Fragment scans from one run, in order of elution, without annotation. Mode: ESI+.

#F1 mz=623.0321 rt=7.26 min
very strong (>70%) at m/z 540.004,623.029.
strong (30-70%) at m/z 477.990,558.013.
medium (10-30%) at m/z 331.949,393.965,413.976,415.971,455.989,475.997,541.011.
weak (<10%) at m/z 125.987,167.997,204.970,269.930,287.942,289.947,290.929,291.938,309.951,311.944,329.952,333.947,343.195,349.967,351.961,353.953,373.963,395.963,416.953,457.985,475.921,478.984,539.918,557.927,602.030.

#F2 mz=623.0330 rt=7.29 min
very strong (>70%) at m/z 540.007,623.034.
strong (30-70%) at m/z 477.985,558.020.
medium (10-30%) at m/z 331.953,351.956,393.969,415.972,455.989,475.996.
weak (<10%) at m/z 204.970,245.937,248.986,269.938,274.929,287.931,288.928,289.944,290.927,291.943,292.923,311.950,329.963,352.945,353.960,413.978,414.966,416.954,456.997,457.990,475.947,477.004,478.984,539.863,541.008,559.021.

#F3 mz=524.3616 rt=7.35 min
very strong (>70%) at m/z 184.072.
medium (10-30%) at m/z 124.999.
weak (<10%) at m/z 104.093,104.106,138.049,140.066,149.023,173.086,185.062,185.079,186.091.

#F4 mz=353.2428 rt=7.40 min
very strong (>70%) at m/z 184.072.
strong (30-70%) at m/z 264.267.
medium (10-30%) at m/z 265.273.
weak (<10%) at m/z 124.974,124.992,154.104,256.267,257.270.

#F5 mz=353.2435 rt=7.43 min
very strong (>70%) at m/z 184.073.
strong (30-70%) at m/z 264.270.
medium (10-30%) at m/z 185.071,265.274.
weak (<10%) at m/z 98.987,131.096,256.263,351.215.

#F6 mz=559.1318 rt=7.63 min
very strong (>70%) at m/z 559.131.
weak (<10%) at m/z 103.069,149.018,160.068,163.023,203.057,203.077,223.060,226.047,227.030,285.989,301.053,325.216,357.049,557.381.

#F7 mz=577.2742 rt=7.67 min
very strong (>70%) at m/z 577.276.
medium (10-30%) at m/z 203.072,355.186,447.134,521.217.
weak (<10%) at m/z 119.095,135.005,184.073,190.002,199.011,203.028,204.068,245.080,246.097,268.252,292.285,298.090,373.193,396.222,447.010,448.120,448.155,465.163,522.214.

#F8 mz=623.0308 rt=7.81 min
very strong (>70%) at m/z 540.006,623.031.
strong (30-70%) at m/z 477.988,558.020.
medium (10-30%) at m/z 289.940,331.951,393.976,413.973,415.971,455.985,475.994,540.997.
weak (<10%) at m/z 125.993,168.005,247.930,250.974,269.931,287.949,288.924,290.928,292.930,329.925,329.957,333.949,349.960,351.958,353.954,371.960,373.965,395.964,416.946,457.971,478.997,496.004,538.017,559.020.

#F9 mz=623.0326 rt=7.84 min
very strong (>70%) at m/z 540.005,623.028.
strong (30-70%) at m/z 477.987.
medium (10-30%) at m/z 289.939,331.958,351.957,393.971,413.975,415.973,455.988,475.987,541.004,558.015.
weak (<10%) at m/z 167.998,204.975,247.931,269.938,274.937,290.923,291.941,329.960,331.903,333.939,352.957,353.959,354.937,373.963,394.958,411.982,457.975,478.977,519.991,539.927,557.902,559.010,560.027.

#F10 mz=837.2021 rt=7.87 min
very strong (>70%) at m/z 184.075.
medium (10-30%) at m/z 167.053,241.088,299.059,355.062,356.065,653.534,654.616.
weak (<10%) at m/z 108.088,140.058,146.981,147.964,158.964,164.151,185.084,200.966,216.913,226.953,237.062,242.039,243.219,349.066,357.070,359.011,360.033,361.017,362.916,431.088,438.261,631.588,651.585,654.533,776.504,776.631,778.544,835.528.

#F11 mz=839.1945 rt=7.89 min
very strong (>70%) at m/z 184.072.
strong (30-70%) at m/z 146.984,837.209.
medium (10-30%) at m/z 836.626.
weak (<10%) at m/z 113.110,125.001,175.028,226.829,226.940,282.162,291.972,355.075,358.089,362.931,373.240,420.992,499.188,542.487,631.571,653.504,653.558,653.620,654.591,655.648,656.519,656.583,776.521,778.524,836.461,836.998,837.087,837.631.

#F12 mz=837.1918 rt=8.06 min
very strong (>70%) at m/z 837.201.
strong (30-70%) at m/z 184.073.
medium (10-30%) at m/z 239.098,299.061,300.066,355.062,357.066.
weak (<10%) at m/z 146.981,168.051,175.028,184.888,206.052,225.047,226.044,226.956,239.049,301.060,344.978,356.067,358.985,359.021,359.078,360.031,362.027,373.089,374.073,420.999,652.586,653.562,775.543,776.589,777.513,777.553,778.576,835.546,835.689.

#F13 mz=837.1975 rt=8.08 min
very strong (>70%) at m/z 837.199.
strong (30-70%) at m/z 146.985,184.073,239.093.
medium (10-30%) at m/z 185.074,240.087,299.051,300.061,355.065,356.070,359.032,653.544.
weak (<10%) at m/z 124.995,167.055,169.051,221.093,225.036,226.060,226.954,227.038,241.090,301.060,303.051,329.230,357.063,360.025,429.097,432.076,620.262,652.600,654.615,747.467,775.533,777.538,777.592,778.599.

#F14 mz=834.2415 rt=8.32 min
very strong (>70%) at m/z 184.070,239.095,299.057,355.062.
strong (30-70%) at m/z 146.980,167.053,356.069.
medium (10-30%) at m/z 149.047,162.049,167.032,185.083,221.090,225.037,226.953,240.092,285.009,300.054,301.058,357.071,358.999,359.036,360.022,415.029,417.027,418.976,627.522,776.567,777.536,777.586.
weak (<10%) at m/z 298.986,305.004,315.116,373.091,430.062,631.561,653.562.

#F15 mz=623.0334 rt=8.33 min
very strong (>70%) at m/z 540.003,623.033.
strong (30-70%) at m/z 477.990,558.011.
medium (10-30%) at m/z 331.952,333.951,393.970,413.975,415.971,455.980,475.999,541.011.
weak (<10%) at m/z 125.992,158.968,191.947,226.958,245.912,267.941,269.940,287.937,288.940,289.930,290.931,309.943,311.947,349.964,351.954,353.956,371.980,395.960,411.978,457.979,478.971,539.892,557.928,620.417.

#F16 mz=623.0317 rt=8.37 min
very strong (>70%) at m/z 540.005,623.035.
strong (30-70%) at m/z 455.987,477.986,558.020.
medium (10-30%) at m/z 331.950,351.964,353.960,393.970,413.966,415.960,475.985,539.935,541.013.
weak (<10%) at m/z 125.991,184.891,204.976,216.919,248.984,269.930,287.931,287.951,289.932,290.924,291.930,309.959,333.947,336.930,349.947,373.958,391.978,395.968,411.978,415.926,457.985,559.030.

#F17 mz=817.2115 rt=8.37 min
very strong (>70%) at m/z 184.072.
medium (10-30%) at m/z 299.061,355.066.
weak (<10%) at m/z 167.058,185.078,225.040,239.093,240.093,285.010,300.072,344.966,356.068,357.074,359.026,360.028,361.023,373.080.

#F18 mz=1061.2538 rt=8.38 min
very strong (>70%) at m/z 1059.258,1061.258.
medium (10-30%) at m/z 226.944,1059.073,1059.163.
weak (<10%) at m/z 184.071,200.954,239.096,295.097,301.058,472.875,572.780,591.100,675.152,692.769.

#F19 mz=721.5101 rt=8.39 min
very strong (>70%) at m/z 184.073.
medium (10-30%) at m/z 174.962.
weak (<10%) at m/z 158.969,184.044,200.949,242.941,244.983,382.216,542.297,542.497,666.466,667.488.

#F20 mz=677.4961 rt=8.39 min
very strong (>70%) at m/z 677.490.
medium (10-30%) at m/z 200.953,336.923.
weak (<10%) at m/z 184.079,226.947,341.307,399.214,675.484.

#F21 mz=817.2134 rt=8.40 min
very strong (>70%) at m/z 184.073.
medium (10-30%) at m/z 299.060,355.073.
weak (<10%) at m/z 167.056,185.075,226.951,239.094,284.999,356.072,357.071,359.027,373.069.

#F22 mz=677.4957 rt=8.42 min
very strong (>70%) at m/z 677.497.
medium (10-30%) at m/z 200.954.
weak (<10%) at m/z 139.098,184.081,184.875,193.929,200.919,205.087,226.951,270.980,294.290,336.935.

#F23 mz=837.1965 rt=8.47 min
very strong (>70%) at m/z 837.195.
strong (30-70%) at m/z 184.074.
medium (10-30%) at m/z 146.980,226.951,239.094,299.062,300.067,301.059,355.063,356.061,357.075,359.011.
weak (<10%) at m/z 167.059,185.074,223.059,225.003,225.040,226.035,240.090,241.095,242.098,285.008,286.009,302.050,344.981,358.042,359.039,361.027,375.056,418.037,422.003,631.546,653.550,655.544,777.556,778.605.

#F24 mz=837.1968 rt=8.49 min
very strong (>70%) at m/z 837.199.
strong (30-70%) at m/z 184.070.
medium (10-30%) at m/z 226.955,239.096,299.061,300.050,355.047,355.073,356.067,357.072.
weak (<10%) at m/z 140.068,146.978,147.055,167.055,169.048,225.036,241.092,285.007,301.061,302.060,343.011,344.963,345.969,358.063,359.012,360.031,415.039,420.980,430.077,650.576,653.570,654.522,776.546,776.596,777.600,778.623.

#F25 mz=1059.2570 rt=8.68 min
very strong (>70%) at m/z 1059.247.
medium (10-30%) at m/z 239.092,299.054,300.060,355.067,357.065.
weak (<10%) at m/z 104.113,134.999,149.045,167.053,225.043,226.942,240.069,240.097,241.091,270.976,296.099,300.035,301.051,336.919,339.036,352.896,356.075,359.024,361.036,369.113,373.069,415.035,417.044,429.095,430.079,431.088,505.091,526.271,663.439,829.550.

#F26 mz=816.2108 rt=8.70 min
very strong (>70%) at m/z 184.073.
medium (10-30%) at m/z 167.054,239.096,299.061,355.073.
weak (<10%) at m/z 124.996,142.117,149.038,185.067,200.953,216.923,225.039,226.050,227.036,285.003,286.008,300.054,301.043,303.017,344.980,355.006,356.062,357.063,359.030,360.026,361.021,415.037,416.046,418.993,814.602.

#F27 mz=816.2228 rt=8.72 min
very strong (>70%) at m/z 184.074.
medium (10-30%) at m/z 239.095,299.059,355.069.
weak (<10%) at m/z 167.056,184.031,185.073,225.038,226.949,285.012,300.063,356.045,357.063,359.034,373.078,415.040,419.001.

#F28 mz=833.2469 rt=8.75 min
very strong (>70%) at m/z 239.095,299.056,355.063.
strong (30-70%) at m/z 167.056,225.042,356.064,357.064,359.026,415.035.
medium (10-30%) at m/z 146.978,184.072,221.089,226.950,240.098,241.095,281.054,285.007,300.053,301.063,302.066,360.026,361.020,374.069,418.993,429.075.
weak (<10%) at m/z 168.056,216.920,224.997,295.107,341.029,344.979,358.972,416.039,430.088,431.069,777.534.

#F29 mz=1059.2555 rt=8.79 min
very strong (>70%) at m/z 1059.258.
medium (10-30%) at m/z 239.096,241.096,299.058,300.055,355.061,356.074,357.069,360.014.
weak (<10%) at m/z 158.965,167.055,169.048,225.041,226.045,226.955,227.019,240.094,282.048,285.009,295.104,357.025,359.025,359.070,361.025,371.119,373.076,374.083,388.845,420.875,429.066,430.076,437.182,450.999,456.845,506.100,799.480.

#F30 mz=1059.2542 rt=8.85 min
very strong (>70%) at m/z 1059.250.
strong (30-70%) at m/z 239.094.
medium (10-30%) at m/z 225.047,226.949,299.058,355.072.
weak (<10%) at m/z 158.965,167.056,200.940,216.918,227.041,240.088,241.090,270.984,285.008,286.911,300.059,301.056,313.125,318.904,356.022,356.074,357.036,357.071,359.030,360.014,378.835,415.043,416.039,429.081,430.095,430.913,431.057,431.099,490.053,505.099.

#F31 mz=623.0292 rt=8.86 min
very strong (>70%) at m/z 540.007,623.032.
strong (30-70%) at m/z 477.993,558.016.
medium (10-30%) at m/z 331.946,351.964,393.971,413.979,415.978,455.985,475.974,476.004.
weak (<10%) at m/z 185.939,207.987,216.928,226.947,247.919,267.939,287.938,289.931,311.951,329.968,333.946,340.358,352.799,373.956,395.932,395.968,411.995,413.900,457.978,477.883,540.988,541.014,542.036,621.459.

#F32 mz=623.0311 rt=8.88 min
very strong (>70%) at m/z 540.004,623.027.
strong (30-70%) at m/z 475.990,477.987,558.018.
medium (10-30%) at m/z 226.953,393.972,413.979,415.966,455.985,540.996.
weak (<10%) at m/z 125.990,158.966,216.896,216.924,269.943,287.949,289.920,289.948,290.933,291.936,309.952,319.221,331.958,341.199,349.964,351.955,353.959,373.969,395.970,411.987,413.925,457.968,478.983,559.030,621.438.

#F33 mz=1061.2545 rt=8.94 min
very strong (>70%) at m/z 1059.257,1061.254.
medium (10-30%) at m/z 226.953.
weak (<10%) at m/z 167.054,200.951,216.921,225.036,227.043,239.100,240.091,270.985,281.043,299.064,300.018,300.051,301.061,355.008,356.069,357.069,359.029,360.032,361.031,373.073,415.046,429.078,447.884,677.341,804.469,852.002,1058.999,1059.083.

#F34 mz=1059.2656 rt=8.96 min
very strong (>70%) at m/z 1059.255.
medium (10-30%) at m/z 167.060,225.038,226.948,239.094,299.060,300.061,301.059,355.067,359.028.
weak (<10%) at m/z 158.963,168.055,169.054,200.960,218.919,221.081,226.014,240.100,241.087,281.026,300.012,356.070,357.063,358.066,360.036,373.074,380.952,415.029,416.037,417.014,430.093,430.921,490.041,503.106,504.101,524.809.

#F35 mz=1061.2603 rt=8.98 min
very strong (>70%) at m/z 1059.253,1061.250.
weak (<10%) at m/z 158.964,159.977,184.067,200.956,216.930,226.042,226.952,239.096,240.105,284.909,299.044,301.058,346.975,355.061,356.083,357.069,358.070,359.028,359.065,360.029,361.031,362.024,420.862,429.074,430.107,431.073,431.102,490.931,583.852,623.411,676.681,810.600,811.587,1057.651.

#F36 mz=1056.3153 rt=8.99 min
very strong (>70%) at m/z 239.095.
strong (30-70%) at m/z 226.952,299.058,355.064,356.073,429.080.
medium (10-30%) at m/z 167.053,168.055,225.040,240.091,241.098,270.979,283.043,287.009,295.101,297.103,300.053,301.062,303.024,341.001,357.075,359.035,360.023,373.074,415.023,416.038,430.090,432.092,503.115,504.105,812.495.
weak (<10%) at m/z 226.041,227.046,355.921,356.020,502.939.

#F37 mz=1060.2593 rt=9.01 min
very strong (>70%) at m/z 1060.254.
medium (10-30%) at m/z 226.954,239.095,299.048,300.062,355.069,356.068.
weak (<10%) at m/z 167.057,226.934,240.089,241.073,270.966,277.109,284.912,295.107,301.060,302.066,340.921,352.895,357.062,360.029,361.038,373.072,404.873,415.035,416.046,420.896,429.091,432.087,505.106,514.893,515.877,584.735,745.451,1057.634,1058.750.

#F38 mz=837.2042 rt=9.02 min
very strong (>70%) at m/z 837.203.
strong (30-70%) at m/z 226.950,239.098,299.062,355.074.
medium (10-30%) at m/z 146.982,167.059,184.074,216.924,240.091,285.990,300.050,301.056,356.044,356.070,357.069,358.068,359.039,360.043,362.927,415.038,416.040,420.008.
weak (<10%) at m/z 120.969,158.936,169.046,200.950,241.081,284.989,294.934,326.907,344.968,361.042,417.033,419.014,430.090.

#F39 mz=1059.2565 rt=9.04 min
very strong (>70%) at m/z 1059.261.
medium (10-30%) at m/z 226.943,239.095,299.061,355.069,359.029,1057.693.
weak (<10%) at m/z 216.923,221.075,225.046,226.036,240.097,241.096,270.967,285.013,295.100,300.046,300.081,301.062,355.023,356.020,356.070,357.068,360.016,361.026,375.082,415.015,416.045,418.988,429.062,429.096,430.083,430.924,431.073,432.089,433.039.

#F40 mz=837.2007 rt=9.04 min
very strong (>70%) at m/z 226.954,837.202.
medium (10-30%) at m/z 167.051,200.951,225.038,239.094,299.064,300.065,355.071,356.072,357.061,359.028,362.926.
weak (<10%) at m/z 134.995,146.982,158.965,168.058,169.062,184.070,216.926,227.037,240.095,270.977,294.933,301.060,302.066,303.023,358.071,360.032,360.999,415.041,417.033,418.041,419.013,653.548,835.586.

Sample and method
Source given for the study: animalia
Acquired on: maXis
Preparation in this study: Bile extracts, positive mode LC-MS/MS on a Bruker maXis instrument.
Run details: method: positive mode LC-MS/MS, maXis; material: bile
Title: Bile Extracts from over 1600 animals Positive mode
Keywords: Bile Acids, Animals, Bile Salts
